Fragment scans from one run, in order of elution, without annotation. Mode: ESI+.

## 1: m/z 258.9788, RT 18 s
84.9640 187
100.9605 40
104.1054 75
112.9520 42
124.9998 205
144.1001 185
154.9676 999
166.0620 55
184.0707 288

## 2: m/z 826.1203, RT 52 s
188.0701 467
189.0721 58
205.0961 102
622.0302 999
623.0330 137

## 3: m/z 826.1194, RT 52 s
188.0697 459
189.0731 47
205.0949 104
622.0279 999
623.0312 117

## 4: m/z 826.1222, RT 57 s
146.0583 49
188.0702 501
203.0577 90
205.0991 139
622.0281 999
623.0334 123
644.0075 55

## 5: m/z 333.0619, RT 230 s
105.0663 62
107.0873 75
163.1057 59
169.0973 67
197.0669 56
198.0914 130
199.1189 51
202.1098 50
212.1022 65
213.1011 79
216.1088 50
225.0616 51
226.0722 281
227.0868 56
227.1141 57
228.0870 93
229.0952 63
239.0838 80
240.0827 134
241.0972 999
242.1017 139
255.1107 209
268.0807 68
273.0999 50
283.1071 179
307.0016 48
333.0603 519

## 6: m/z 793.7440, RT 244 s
101.0726 59
141.1015 79
159.0774 58
169.1354 124
170.1360 60
183.1481 263
185.0554 140
185.0914 127
197.1272 134
203.0626 139
211.1460 237
213.0853 999
214.0909 82
228.1693 54
230.1125 243
231.0583 92
284.1223 271
328.1143 125
339.2007 295
340.2034 71
381.1738 57
425.1335 96
443.1376 142
514.1769 278
515.1696 55
611.2446 59
755.4108 59
763.9262 105

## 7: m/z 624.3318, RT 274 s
393.9709 41
477.9916 60
540.0062 156
558.0196 50
622.0295 999

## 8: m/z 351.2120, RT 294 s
349.1970 370
351.2113 999

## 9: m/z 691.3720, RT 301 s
223.0602 54
231.0907 84
241.0771 71
259.0836 180
261.0949 42
287.1190 54
315.1054 44
365.1620 999
366.1644 258
367.1690 42
383.1707 176
384.1787 59

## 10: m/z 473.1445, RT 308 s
409.1737 999
410.1794 133
473.1427 547

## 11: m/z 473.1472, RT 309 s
409.1762 999
410.1790 200
473.1457 721

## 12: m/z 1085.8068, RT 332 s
101.0685 81
120.0803 297
129.1015 182
136.0746 443
169.0963 298
191.1017 135
201.1213 118
216.0968 119
219.1486 65
230.1156 64
234.1242 132
247.1441 61
251.1041 62
254.1453 68
269.1218 78
270.1436 180
288.1534 999
289.1624 107
311.1667 61
376.1886 68
398.2023 88
400.2133 73
416.2150 143
440.2167 253
556.2767 61
585.2563 81
626.2904 72
628.3333 66

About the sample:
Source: Homo sapiens
Instrument: maXis
Sample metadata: material: plasma
Data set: S aureus infection biomarkers
